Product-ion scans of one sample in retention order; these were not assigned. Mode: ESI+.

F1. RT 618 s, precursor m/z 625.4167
m/e	I [%]
57.0708	5
74.0970	100
75.1003	7
147.1858	8
183.1622	22
185.1592	37

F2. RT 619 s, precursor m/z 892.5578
m/e	I [%]
74.0971	70
147.1853	13
162.8675	4
183.1623	100
185.1586	14
222.0566	6
222.0759	5
292.2286	8
401.2921	14
403.2910	12
653.8929	4

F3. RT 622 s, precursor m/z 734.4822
m/e	I [%]
57.0705	4
74.0971	100
147.1855	10
183.1625	45
185.1593	46
217.0138	16
217.0404	8
294.2234	7
303.3308	5

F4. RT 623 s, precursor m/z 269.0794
m/e	I [%]
142.9386	100
217.2099	18
269.0796	47

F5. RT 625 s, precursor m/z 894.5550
m/e	I [%]
74.0970	100
147.1858	16
183.1622	98
185.1590	30
292.2268	6
294.2244	5
401.2943	13
403.2922	22
405.2832	6
582.1484	5

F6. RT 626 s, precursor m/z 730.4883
m/e	I [%]
74.0970	100
147.1855	14
183.1623	83
185.1594	16
292.2293	5

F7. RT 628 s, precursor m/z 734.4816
m/e	I [%]
74.0970	100
82.9451	5
147.1855	13
183.1623	65
185.1594	67
294.2241	8
303.3282	6

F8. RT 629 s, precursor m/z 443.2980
m/e	I [%]
54.0790	3
74.0970	8
80.9482	9
107.9771	3
269.0796	5
385.1783	12
385.2918	11
443.2962	100

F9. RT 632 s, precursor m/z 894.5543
m/e	I [%]
74.0971	77
147.1854	14
183.1624	100
185.1592	28
218.9611	10
292.2278	7
294.2240	4
401.2924	15
403.2920	23

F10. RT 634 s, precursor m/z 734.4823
m/e	I [%]
74.0971	100
147.1856	12
183.1623	53
185.1593	48

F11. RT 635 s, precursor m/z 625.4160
m/e	I [%]
74.0970	100
147.1849	7
183.1623	22
185.1597	36
217.1782	21
303.3366	5

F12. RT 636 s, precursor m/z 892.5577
m/e	I [%]
74.0971	71
147.1853	15
183.1623	100
185.1589	13
217.1503	17
292.2287	10
401.2936	26
403.2909	16

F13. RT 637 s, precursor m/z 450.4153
m/e	I [%]
57.0706	11
74.0970	100
80.9483	4

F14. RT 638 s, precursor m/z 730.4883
m/e	I [%]
74.0970	100
147.1857	14
183.1623	79
185.1592	13

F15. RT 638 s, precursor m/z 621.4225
m/e	I [%]
74.0970	100
147.1856	9
183.1623	51
185.1592	12

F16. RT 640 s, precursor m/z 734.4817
m/e	I [%]
74.0970	100
147.1854	14
183.1622	52
185.1593	46
303.3238	4

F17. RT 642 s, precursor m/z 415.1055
m/e	I [%]
74.0970	8
80.9483	32
82.9455	4
218.1361	23
303.3357	6
357.1471	100

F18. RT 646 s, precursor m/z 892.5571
m/e	I [%]
74.0970	67
147.1855	13
183.1624	100
185.1592	11
292.2278	8
303.3147	5
303.3490	5
401.2939	23
403.2912	15

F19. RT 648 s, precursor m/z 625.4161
m/e	I [%]
74.0970	100
147.1857	9
183.1622	23
185.1593	38
218.0410	4
218.0666	10

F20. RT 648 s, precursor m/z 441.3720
m/e	I [%]
57.0706	10
74.0970	100

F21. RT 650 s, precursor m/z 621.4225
m/e	I [%]
74.0971	100
147.1857	11
183.1623	56
185.1593	14

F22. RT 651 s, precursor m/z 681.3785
m/e	I [%]
57.0707	5
74.0970	100
75.1006	5
96.0787	5
132.0552	36
134.0521	19
183.1623	8
205.1439	5
219.0336	6
219.0601	4
241.1203	6
243.1171	5
304.2612	6

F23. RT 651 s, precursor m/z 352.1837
m/e	I [%]
57.0707	5
74.0970	100
80.9484	6
96.0787	15
132.0552	44
134.0523	22
187.1308	6
209.0199	5
303.3225	9
324.2575	26
340.2567	5
342.2703	50

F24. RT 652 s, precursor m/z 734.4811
m/e	I [%]
74.0970	100
147.1857	12
183.1623	52
185.1593	48
294.2249	4

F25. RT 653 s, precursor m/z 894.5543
m/e	I [%]
74.0970	99
147.1857	21
183.1622	100
185.1594	36
292.2288	13
294.2257	8
401.2928	23
403.2913	30
405.2883	6
642.0100	5

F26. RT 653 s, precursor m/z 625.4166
m/e	I [%]
74.0971	100
147.1857	8
183.1624	25
185.1593	42
303.3273	7

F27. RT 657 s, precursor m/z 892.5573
m/e	I [%]
74.0970	67
147.1862	14
183.1624	100
185.1592	14
292.2281	10
294.2256	5
303.3156	5
401.2938	25
403.2920	14

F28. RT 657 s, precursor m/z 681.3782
m/e	I [%]
74.0971	100
75.1004	6
96.0788	5
132.0553	50
134.0524	25
183.1631	11
185.1592	6
205.1441	8
241.1210	6
243.1169	9
352.1823	5

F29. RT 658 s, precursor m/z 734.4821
m/e	I [%]
74.0970	100
147.1857	13
183.1624	58
185.1593	52
294.2247	4

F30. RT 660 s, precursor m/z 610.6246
m/e	I [%]
57.0706	5
74.0970	39
218.0617	8
218.0882	14
281.2952	26
282.2790	100
299.3067	25
303.3127	4
537.5342	9

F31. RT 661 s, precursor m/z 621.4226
m/e	I [%]
74.0971	100
147.1857	9
183.1624	43
185.1594	11

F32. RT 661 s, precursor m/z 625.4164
m/e	I [%]
74.0971	100
147.1857	11
183.1626	28
185.1593	42
219.0371	6

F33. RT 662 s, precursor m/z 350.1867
m/e	I [%]
74.0971	100
80.9482	6
96.0787	16
132.0552	64

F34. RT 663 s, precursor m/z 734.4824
m/e	I [%]
74.0971	100
147.1859	16
183.1624	50
185.1595	47

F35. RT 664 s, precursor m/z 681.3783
m/e	I [%]
74.0971	100
75.1005	5
96.0788	10
132.0552	78
134.0523	39
147.1861	4
183.1625	16
185.1584	10
205.1441	12
207.1414	6
241.1208	7
243.1187	10
303.3267	7
352.1849	9

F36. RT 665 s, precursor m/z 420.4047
m/e	I [%]
57.0706	11
74.0971	100
149.0909	4
217.9253	16
217.9521	10
303.3471	4

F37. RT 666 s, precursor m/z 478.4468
m/e	I [%]
57.0706	14
74.0971	100
218.0524	19
235.0769	5
236.0777	5
303.3316	5

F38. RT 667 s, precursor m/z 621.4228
m/e	I [%]
74.0971	100
147.1856	9
183.1624	48
185.1595	12
216.9929	5

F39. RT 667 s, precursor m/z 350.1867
m/e	I [%]
74.0971	100
80.9483	8
96.0788	14
132.0552	57
218.1039	25
303.3314	6

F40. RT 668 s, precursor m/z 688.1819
m/e	I [%]
57.0706	14
74.0971	100

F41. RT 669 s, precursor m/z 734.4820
m/e	I [%]
74.0971	100
147.1858	16
183.1625	53
185.1594	50

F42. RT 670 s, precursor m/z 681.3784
m/e	I [%]
57.0705	4
74.0971	100
75.1003	6
132.0550	38
134.0521	19
183.1625	8
185.1592	5
205.1435	7
241.1195	5
243.1173	7
303.3304	5
352.1821	6
636.1705	4

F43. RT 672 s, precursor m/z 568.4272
m/e	I [%]
57.0705	5
74.0970	100
132.0553	16
182.1538	11
199.1796	5

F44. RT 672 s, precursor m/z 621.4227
m/e	I [%]
74.0970	100
147.1856	10
183.1622	56
185.1593	12

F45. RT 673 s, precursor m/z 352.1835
m/e	I [%]
74.0971	100
80.9488	7
82.9452	6
96.0787	15
132.0552	47
134.0523	19
161.1357	4
163.8012	5
220.0383	16
345.0677	4

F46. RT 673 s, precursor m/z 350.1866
m/e	I [%]
74.0970	100
80.9483	8
82.9644	5
96.0786	15
132.0551	60
206.1414	5
258.0604	4
303.3423	8

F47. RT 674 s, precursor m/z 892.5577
m/e	I [%]
74.0971	76
147.1857	12
183.1621	100
185.1593	12
292.2289	7
361.7015	4
401.2955	19
403.2908	14
717.8830	4
829.4514	4

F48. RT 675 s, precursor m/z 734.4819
m/e	I [%]
74.0971	100
147.1858	14
183.1624	59
185.1594	52
219.7917	6

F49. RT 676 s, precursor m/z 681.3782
m/e	I [%]
57.0708	6
74.0970	100
132.0553	42
134.0518	17
183.1618	9
205.1441	5
218.1200	4
387.6817	4
494.9456	5
583.2297	5

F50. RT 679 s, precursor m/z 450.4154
m/e	I [%]
57.0706	11
74.0971	100
219.0816	14

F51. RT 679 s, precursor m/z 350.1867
m/e	I [%]
74.0971	100
80.9485	7
96.0788	16
107.8506	5
132.0552	60
134.8705	6
303.3325	10

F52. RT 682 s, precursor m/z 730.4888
m/e	I [%]
74.0971	100
147.1855	10
183.1625	75
185.1595	15
292.2263	4

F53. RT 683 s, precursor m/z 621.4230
m/e	I [%]
74.0971	100
147.1852	11
183.1625	49
185.1590	14
218.0981	22
303.3379	5

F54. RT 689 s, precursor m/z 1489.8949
m/e	I [%]
111.1170	4
169.0470	12
279.1557	7
297.1675	5
425.2149	7
445.1834	16
535.3230	4
553.3337	3
555.2920	7
573.3028	6
701.3509	6
721.3209	3
811.4579	4
829.4710	6
939.5794	4
1105.6025	3
1361.7756	9
1489.8939	100

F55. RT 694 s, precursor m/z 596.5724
m/e	I [%]
57.0706	8
74.0970	43
80.9484	6
210.1851	100
227.2120	27
491.4557	7
501.5018	4

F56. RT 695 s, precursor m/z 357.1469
m/e	I [%]
71.1015	2
73.0474	11
91.0577	13
93.0546	4
104.8522	2
107.8968	2
285.0096	4
287.0076	8
290.7368	2
303.3430	3
303.8672	2
357.1469	100

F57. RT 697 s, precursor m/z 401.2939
m/e	I [%]
74.0971	100
80.9483	11
147.1855	4
183.1619	13

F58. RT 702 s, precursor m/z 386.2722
m/e	I [%]
57.0707	18
74.0970	100
303.3415	6

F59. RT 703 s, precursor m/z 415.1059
m/e	I [%]
64.9782	5
66.0808	7
67.9570	5
80.9484	29
86.0156	5
121.0317	6
150.0439	6
257.2309	7
303.3387	10
342.7617	8
357.1469	100

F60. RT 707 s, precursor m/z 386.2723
m/e	I [%]
57.0705	16
74.0970	100
303.3328	4

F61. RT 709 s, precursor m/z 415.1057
m/e	I [%]
80.9484	26
82.9452	7
122.0362	4
198.2039	4
357.1473	100

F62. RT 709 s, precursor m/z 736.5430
m/e	I [%]
57.0706	14
74.0970	100
383.1403	4
439.2031	6
495.2659	10
551.3281	5

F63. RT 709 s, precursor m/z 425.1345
m/e	I [%]
98.0605	4
139.1118	4
194.9391	5
218.1241	11
218.1505	18
289.8170	4
303.3418	6
357.1474	100
398.1680	5

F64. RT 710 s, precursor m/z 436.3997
m/e	I [%]
50.6102	6
52.7575	6
57.0706	13
63.3468	5
74.0970	100
110.7883	6
138.1797	6
224.5296	12
224.5518	7

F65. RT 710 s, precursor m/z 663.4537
m/e	I [%]
57.0706	23
327.0781	34
383.1408	42
439.2035	58
495.2661	100
551.3286	40
607.3890	9

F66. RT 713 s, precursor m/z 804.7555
m/e	I [%]
74.0971	11
109.1011	4
154.1226	46
186.1489	100

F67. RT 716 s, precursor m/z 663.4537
m/e	I [%]
55.0282	5
57.0706	22
74.0968	4
218.0913	12
327.0784	33
383.1406	44
439.2034	56
495.2664	100
551.3286	36
607.3910	8

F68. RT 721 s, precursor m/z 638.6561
m/e	I [%]
57.0706	7
74.0971	50
281.2957	25
282.2790	100
299.3052	17
309.3256	24
310.3101	95
327.3372	22
513.9886	6
565.5655	9

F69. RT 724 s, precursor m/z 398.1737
m/e	I [%]
58.9913	5
74.0969	10
80.0749	5
95.0214	5
133.0793	6
175.9279	5
185.8043	5
192.1616	5
202.9547	5
217.0379	50
303.3316	11
357.1467	100
398.1725	6

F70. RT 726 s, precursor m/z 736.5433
m/e	I [%]
57.0706	14
74.0970	100
218.8938	11
383.1397	5
439.2021	7
495.2658	10
551.3308	4
607.3895	5

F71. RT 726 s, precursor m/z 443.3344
m/e	I [%]
74.0969	10
80.9485	6
90.9768	4
145.9283	5
385.1767	12
443.3364	100

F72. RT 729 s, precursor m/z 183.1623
m/e	I [%]
57.0706	7
72.9377	10
74.0971	100
90.9487	4
113.9641	25
130.0861	5
131.9742	12
159.9685	6

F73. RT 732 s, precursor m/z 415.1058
m/e	I [%]
80.9484	21
82.9457	5
218.0213	13
218.0469	6
303.3209	4
357.1471	100
398.1706	4

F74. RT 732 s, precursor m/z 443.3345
m/e	I [%]
74.0970	6
105.0436	5
272.0062	5
303.3260	13
385.1789	10
443.3347	100

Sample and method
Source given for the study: environmental samples
Instrument: Q Exactive
Method: LC-MS/MS positive mode, Q Exactive
Setting: CTD cast seawater
Material: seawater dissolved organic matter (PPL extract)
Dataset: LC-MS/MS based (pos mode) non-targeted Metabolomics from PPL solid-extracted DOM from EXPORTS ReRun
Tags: dom, EXPORTS, Marine Metabolomics
MassIVE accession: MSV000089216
